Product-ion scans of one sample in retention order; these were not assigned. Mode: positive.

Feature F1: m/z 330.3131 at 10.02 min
185.116	100
277.219	93
102.091	92
225.042	79
227.024	72
171.118	71
155.107	62
223.067	59
288.132	55
255.040	54
151.113	53
251.994	51
125.100	49
179.054	49
189.083	49
231.207	48
121.100	48
253.123	47

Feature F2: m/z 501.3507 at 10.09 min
150.077	100
133.051	11
335.291	9
151.074	8
295.088	7
285.125	6
105.071	6
498.397	6
411.206	5
193.092	5
339.216	5
402.235	5
147.113	5
312.042	5
245.104	5
318.753	5
109.054	5
231.983	5

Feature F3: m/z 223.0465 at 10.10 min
209.011	100
207.031	96
190.998	50
211.006	24
206.083	18
193.000	16
210.012	14
191.998	12
180.977	12
200.009	12
196.978	10
203.083	9
214.980	9
117.073	9
172.022	9
208.036	9
145.060	8
171.014	8

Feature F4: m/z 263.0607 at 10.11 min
245.071	100
261.102	21
217.074	20
246.076	14
216.084	10
218.088	8
233.105	7
244.096	7
190.067	6
243.093	6
191.064	5
216.035	4
247.073	3
217.122	3
143.087	3
196.034	3
120.076	3
261.221	3

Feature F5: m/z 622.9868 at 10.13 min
540.006	100
477.988	38
558.017	33
475.993	25
393.970	23
415.970	19
455.987	17
541.007	14
331.952	14
413.976	12
351.957	11
289.944	10
287.943	5
291.941	5
457.983	5
333.950	5
559.019	5

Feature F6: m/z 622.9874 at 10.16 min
540.006	100
477.989	46
558.017	33
393.969	33
475.990	20
413.976	19
455.985	18
541.007	18
415.974	11
329.958	9
351.959	8
333.951	7
289.945	7
457.985	7
287.949	6
291.939	5
269.936	5
274.933	5

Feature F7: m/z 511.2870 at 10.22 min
267.155	100
268.156	11
509.302	11
267.230	3
339.265	3
257.078	3
193.082	3
349.118	3
237.072	3
205.090	2
319.143	2
180.080	2
288.149	2
201.049	2
201.022	2
265.118	2
504.266	2
251.112	2

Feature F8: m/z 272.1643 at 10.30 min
195.137	100
109.099	41
151.146	24
196.135	22
149.130	19
139.075	19
137.095	16
191.140	15
167.142	14
255.164	13
110.102	13
111.081	12
153.088	9
125.098	9
107.088	9
133.101	8
121.103	8
225.153	7

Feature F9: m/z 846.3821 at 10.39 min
437.193	100
135.081	13
415.210	13
438.191	12
129.055	11
439.200	8
281.133	8
417.218	8
147.065	8
141.056	7
416.219	7
549.048	6
437.256	6
443.190	6
229.050	6
285.152	5
653.926	5
115.967	5

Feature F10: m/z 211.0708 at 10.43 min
169.075	100
193.074	92
170.077	18
194.079	17
185.073	13
167.061	7
168.067	6
140.052	6
137.105	6
95.091	6
209.062	6
171.069	5
166.089	5
114.081	5
138.126	5
136.083	5
142.061	5
125.075	5

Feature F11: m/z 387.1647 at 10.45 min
175.015	100
331.129	73
231.077	22
275.067	13
332.134	13
193.027	11
227.047	7
101.059	4
176.014	4
249.088	3
147.118	3
199.042	2
232.078	2

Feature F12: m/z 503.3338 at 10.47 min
152.055	100
486.342	64
487.346	12
153.060	10
335.294	5
488.344	4
152.117	3
441.318	3
154.053	3
458.356	3
461.270	3
317.282	3
245.077	2
134.067	2
223.134	2

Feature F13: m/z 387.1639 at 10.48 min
175.014	100
331.129	49
275.068	24
193.028	11
332.131	9
231.076	8
227.046	8
176.019	7
147.114	4
95.090	3
123.112	3
276.074	2
137.093	2
199.035	2

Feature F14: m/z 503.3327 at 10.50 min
152.056	100
486.345	37
487.349	13
153.057	7
437.194	6
119.089	6
317.284	4
458.349	4
335.291	4
110.033	3
179.139	3
135.030	3
488.344	3
137.060	3
153.039	3
273.150	2
235.171	2
153.125	2

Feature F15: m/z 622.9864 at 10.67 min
540.006	100
477.988	42
558.017	34
455.988	23
393.969	22
413.975	19
541.007	13
475.993	12
415.967	11
331.955	9
351.959	9
289.943	7
125.990	6
457.983	5
353.959	5
478.984	5

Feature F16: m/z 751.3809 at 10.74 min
437.193	100
438.194	22
337.235	15
441.211	8
338.097	7
339.205	6
616.836	6
423.064	6
133.063	6
225.082	6
436.305	6
749.254	6
440.028	6
417.221	5
119.006	5
335.217	5
749.467	5
256.011	5

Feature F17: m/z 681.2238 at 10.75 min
437.189	100
591.272	90
635.276	55
679.448	48
123.082	46
545.264	39
335.220	34
173.077	32
274.139	30
679.580	30
331.166	28
311.126	26
385.203	26
133.100	26
410.300	26
451.204	26
494.234	26
663.115	25

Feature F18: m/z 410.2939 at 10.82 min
171.011	100
408.300	100
351.285	84
352.287	65
172.015	57
267.010	56
158.976	51
281.103	50
349.206	48
293.208	44
407.294	43
220.136	41
239.174	41
153.093	40
192.981	40
301.003	40
354.079	39
171.097	39

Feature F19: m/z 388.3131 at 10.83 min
225.041	100
175.149	99
317.282	98
335.295	97
109.101	88
315.263	87
95.086	82
251.199	69
137.096	68
209.147	66
219.177	64
160.080	62
111.081	60
215.181	60
151.145	58
108.056	57
181.158	56
333.267	51

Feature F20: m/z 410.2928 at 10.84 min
333.281	100
351.287	71
349.159	66
173.076	56
172.016	55
171.013	53
95.077	52
408.307	51
137.004	49
364.163	44
157.012	42
352.300	42
137.068	37
275.016	35
310.127	33
234.161	33
178.126	32
138.134	32

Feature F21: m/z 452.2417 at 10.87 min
311.256	100
354.225	27
142.120	25
312.263	17
313.267	12
280.265	11
195.137	11
355.238	10
314.191	9
392.310	9
196.141	9
156.138	8
121.099	8
326.272	8
286.969	8
203.089	8
144.082	7
136.121	7

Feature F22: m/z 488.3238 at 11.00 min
136.061	100
152.060	6
444.351	5
471.356	4
446.350	4
137.055	4
470.353	3
137.075	3
232.998	3
335.290	3
136.098	3
137.033	3
95.083	2

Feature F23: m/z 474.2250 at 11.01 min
431.215	100
311.258	40
432.217	29
195.000	16
413.203	14
312.266	9
131.085	8
120.963	7
347.235	7
433.230	7
145.098	6
157.004	6
134.107	6
180.098	5
472.315	5
351.244	5
471.310	5
121.061	5

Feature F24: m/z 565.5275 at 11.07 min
310.308	100
282.281	78
299.302	23
327.331	21
281.296	19
283.279	18
309.323	14
311.313	10
281.206	8
328.339	6
183.140	4
235.125	4
277.200	4
284.289	4
407.235	4
435.302	4
157.939	4
105.068	4

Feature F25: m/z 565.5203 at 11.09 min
310.309	100
282.281	93
311.310	43
309.320	26
299.306	23
281.295	22
281.206	15
283.284	15
305.244	10
327.337	10
281.108	8
303.156	8
98.074	7
198.082	7
263.127	7
563.369	7
563.306	7
284.289	7

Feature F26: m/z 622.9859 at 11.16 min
540.007	100
477.989	43
558.014	31
393.970	27
455.989	22
475.993	18
331.952	15
415.972	14
413.975	14
541.007	11
351.960	11
289.941	10
291.936	7
353.953	7
245.935	7
457.978	6
309.946	6
287.943	6

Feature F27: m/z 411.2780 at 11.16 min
409.288	100
214.164	52
145.103	51
267.215	50
366.189	50
123.041	49
155.115	48
323.183	48
101.060	47
140.959	47
315.268	47
327.176	47
286.105	45
333.282	45
184.934	44
208.095	43
114.056	42
172.021	42

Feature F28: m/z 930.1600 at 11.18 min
357.067	100
355.067	77
356.068	74
431.087	57
359.034	52
361.024	42
299.059	37
373.098	36
371.104	36
300.060	36
301.058	30
362.024	25
360.036	24
447.120	23
374.087	23
448.113	23
429.088	23
223.062	23

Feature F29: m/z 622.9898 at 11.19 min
540.005	100
558.014	36
477.989	35
393.969	26
413.978	18
455.989	16
415.972	14
475.992	14
541.004	13
351.958	11
331.952	11
289.940	9
395.969	7
287.946	7
373.967	6
329.959	6
478.998	5

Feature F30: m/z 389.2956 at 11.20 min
225.041	100
223.062	46
299.058	24
227.027	15
207.033	14
300.066	13
226.043	13
121.101	9
179.143	9
209.037	9
149.130	8
175.146	8
387.235	7
169.030	7
243.059	7
151.111	6
150.136	5
132.065	5

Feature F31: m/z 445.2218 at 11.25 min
333.129	100
189.016	69
301.139	54
210.185	51
160.040	51
185.112	48
95.090	45
121.065	38
333.099	37
299.128	36
183.096	34
400.157	33
443.295	33
113.063	32
359.027	32
320.940	31
209.014	30
302.146	30

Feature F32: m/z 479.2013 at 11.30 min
263.125	100
310.124	52
432.232	33
385.236	30
141.015	20
311.128	13
433.238	12
299.065	11
265.104	10
386.235	10
264.129	10
123.115	8
434.209	8
225.038	7
477.259	5
336.140	5
300.061	4
235.122	4

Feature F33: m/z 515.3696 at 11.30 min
164.093	100
136.063	28
256.270	7
165.094	6
498.382	5
284.266	4
131.838	4
123.038	4
199.144	3
156.100	3
513.315	3
335.299	3
153.131	3
100.081	3
153.108	3
513.277	3
161.142	3
265.190	3

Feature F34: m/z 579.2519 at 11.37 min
301.140	100
351.283	34
333.279	19
302.144	17
352.297	14
577.324	8
212.159	8
283.281	7
293.986	7
310.317	7
518.271	7
109.096	6
135.116	6
195.102	6
453.257	6
296.293	6
205.092	5
179.072	5

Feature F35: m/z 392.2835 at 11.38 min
250.182	100
264.191	70
390.308	30
375.306	25
265.193	22
227.038	20
210.142	14
350.138	12
133.101	10
95.085	10
136.083	9
353.214	9
226.045	8
346.223	8
149.024	8
102.056	8
210.199	8
265.164	7

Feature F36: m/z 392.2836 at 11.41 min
250.177	100
236.159	89
264.193	56
390.295	41
251.188	23
377.313	21
129.864	19
131.083	18
245.224	17
378.085	17
233.165	16
325.212	16
293.189	15
150.033	15
276.307	15
176.072	14
166.084	14
261.107	14

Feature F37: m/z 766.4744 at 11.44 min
247.205	100
291.233	99
392.313	75
133.085	64
394.326	60
749.507	27
177.113	26
273.224	24
248.208	23
292.235	21
121.064	18
393.319	17
750.507	17
395.329	16
165.090	15
393.307	15
175.097	13
221.139	12

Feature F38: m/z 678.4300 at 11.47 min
291.230	100
247.204	96
133.086	73
177.111	40
121.065	24
661.444	23
248.205	21
292.234	21
273.221	18
165.088	15
662.456	15
147.081	14
535.311	12
335.257	12
193.122	11
163.113	10
221.136	9
191.105	9

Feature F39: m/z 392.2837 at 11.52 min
390.294	100
264.191	37
250.180	29
225.038	18
109.104	14
278.143	13
249.109	13
251.187	13
375.301	13
287.202	12
173.079	12
196.859	12
374.305	12
347.213	12
251.252	11
252.199	10
373.269	10
133.061	10

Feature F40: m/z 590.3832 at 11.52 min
247.205	100
291.231	92
587.547	57
588.549	42
165.092	29
121.066	26
351.290	25
133.086	23
209.115	22
177.113	20
447.255	19
147.080	16
573.404	14
248.214	11
310.310	10
292.233	10
163.106	10
210.118	9

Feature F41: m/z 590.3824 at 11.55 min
587.546	100
310.308	62
247.206	57
588.553	55
291.230	40
133.085	22
292.238	19
289.174	18
392.307	18
351.292	14
573.398	13
177.111	12
147.086	12
253.105	11
121.064	10
403.232	9
447.253	9
193.127	8

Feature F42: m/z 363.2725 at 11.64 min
234.183	100
220.169	83
221.152	28
251.213	28
346.274	21
153.132	18
198.147	16
361.268	16
252.214	15
192.133	12
235.169	11
220.140	11
152.140	11
179.103	10
176.070	9
232.143	8
172.114	8
145.105	8

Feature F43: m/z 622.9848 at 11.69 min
540.006	100
558.016	34
477.988	30
475.995	24
393.969	17
413.979	14
455.987	13
287.946	11
415.966	10
351.966	10
541.007	10
353.963	6
478.998	6
331.950	5
456.991	5
457.982	4
289.951	4
204.970	4

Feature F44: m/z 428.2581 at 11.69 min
392.313	100
393.310	24
298.164	18
250.179	15
426.272	7
270.164	7
374.304	6
181.083	5
335.287	5
107.084	5
382.244	5
97.100	5
201.129	4
247.128	4
267.118	4
409.277	4
165.096	4
133.102	4

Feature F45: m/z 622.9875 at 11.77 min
540.004	100
558.017	34
477.987	33
475.992	33
393.969	28
415.971	19
455.988	16
541.005	14
331.956	14
413.976	12
457.976	9
351.961	9
269.939	8
478.990	7
353.952	7
411.976	6
267.952	5
333.947	5

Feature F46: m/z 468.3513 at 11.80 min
466.535	100
283.169	9
349.234	7
177.110	7
161.127	6
121.102	6
133.089	5
343.224	5
195.099	5
119.084	5
190.027	5
193.079	5
237.155	5
281.157	4
239.099	4
317.182	4
151.098	4
262.235	4

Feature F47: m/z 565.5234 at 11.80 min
310.310	100
282.277	94
283.281	26
281.292	22
311.311	17
327.335	15
299.303	11
309.332	8
563.398	7
477.208	5
282.244	5
328.339	5
308.289	4
563.344	4
287.085	4
321.237	3
237.106	3
323.122	3

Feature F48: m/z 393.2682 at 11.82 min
391.285	100
323.121	33
149.023	29
133.087	14
361.312	14
391.215	11
333.160	11
261.053	10
268.120	10
377.285	10
150.079	9
282.227	9
313.227	9
349.190	9
122.110	9
228.134	9
277.137	8
265.105	8

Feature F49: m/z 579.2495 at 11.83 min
301.140	100
302.143	15
189.016	11
171.007	4
296.294	3
319.151	2
323.120	2

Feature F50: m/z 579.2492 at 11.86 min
301.138	100
189.014	25
296.293	24
310.307	24
302.143	18
576.411	13
577.392	13
577.421	12
120.087	11
311.315	10
517.278	9
263.125	9
313.342	8
562.569	8
119.089	8
171.001	8
297.241	7
577.311	7

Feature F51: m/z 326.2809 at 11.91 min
185.071	100
224.138	100
250.186	97
281.283	81
109.101	73
123.117	66
114.963	61
221.098	58
151.114	51
236.140	45
278.180	43
222.115	40
223.137	40
209.030	40
282.166	40
95.994	38
111.118	38
183.061	38

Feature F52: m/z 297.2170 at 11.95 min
284.029	100
109.065	91
186.214	83
221.029	82
165.106	81
171.019	78
109.102	77
175.145	74
236.237	74
255.151	70
266.997	66
295.217	66
153.088	66
250.158	66
237.109	65
152.114	64
197.128	63
194.122	62

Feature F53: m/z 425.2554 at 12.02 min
423.272	100
171.011	19
367.198	19
333.127	17
149.023	16
382.263	16
298.166	15
280.149	13
423.130	13
121.103	12
382.229	12
195.099	11
198.093	11
364.220	11
163.147	10
123.050	10
249.117	10
282.164	10

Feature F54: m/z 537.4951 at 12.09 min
282.279	100
283.282	26
299.308	17
281.294	15
310.315	5
300.313	3

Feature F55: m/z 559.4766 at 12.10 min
267.187	100
557.416	100
185.079	91
233.219	84
349.203	83
151.828	82
285.234	77
213.142	75
193.083	71
517.288	71
301.265	71
484.954	71
299.060	70
135.116	66
355.256	65
357.093	65
281.049	64
501.313	64

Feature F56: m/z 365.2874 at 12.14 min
320.293	100
348.290	79
321.297	18
349.293	17
208.168	9
250.213	6
264.228	5
222.188	5
149.079	4
251.122	4
346.289	4
107.050	3
351.295	3
97.065	3
193.188	3
324.374	3
180.140	3
109.104	3

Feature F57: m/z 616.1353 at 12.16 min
357.066	100
358.068	87
301.059	55
356.069	54
287.007	51
241.092	48
239.095	47
359.066	46
240.096	43
167.054	37
355.068	35
300.061	33
299.060	31
286.011	28
285.010	26
302.059	25
421.993	24
420.993	23

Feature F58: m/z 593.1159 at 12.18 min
310.308	100
299.063	76
285.009	73
355.068	59
356.067	41
239.093	39
167.054	37
303.023	29
266.998	26
418.997	25
344.975	25
149.048	24
221.083	21
287.004	19
300.064	16
268.003	16
286.008	16
311.314	15

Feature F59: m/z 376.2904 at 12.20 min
374.302	100
155.085	2
359.276	2

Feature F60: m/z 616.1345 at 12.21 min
357.069	100
358.067	87
356.070	61
359.066	45
239.095	39
355.070	37
301.058	32
241.093	32
240.096	27
300.061	26
167.055	21
287.006	20
299.061	17
302.060	17
421.990	15
613.185	13
420.995	13
285.009	12

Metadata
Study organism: Colostethus panamansis
Mass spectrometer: maXis
Study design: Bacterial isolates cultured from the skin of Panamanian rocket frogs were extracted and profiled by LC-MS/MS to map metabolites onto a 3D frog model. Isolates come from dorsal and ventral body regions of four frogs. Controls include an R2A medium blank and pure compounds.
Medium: R2A broth
Setting: dorsal skin
Extract: ethyl acetate
Project: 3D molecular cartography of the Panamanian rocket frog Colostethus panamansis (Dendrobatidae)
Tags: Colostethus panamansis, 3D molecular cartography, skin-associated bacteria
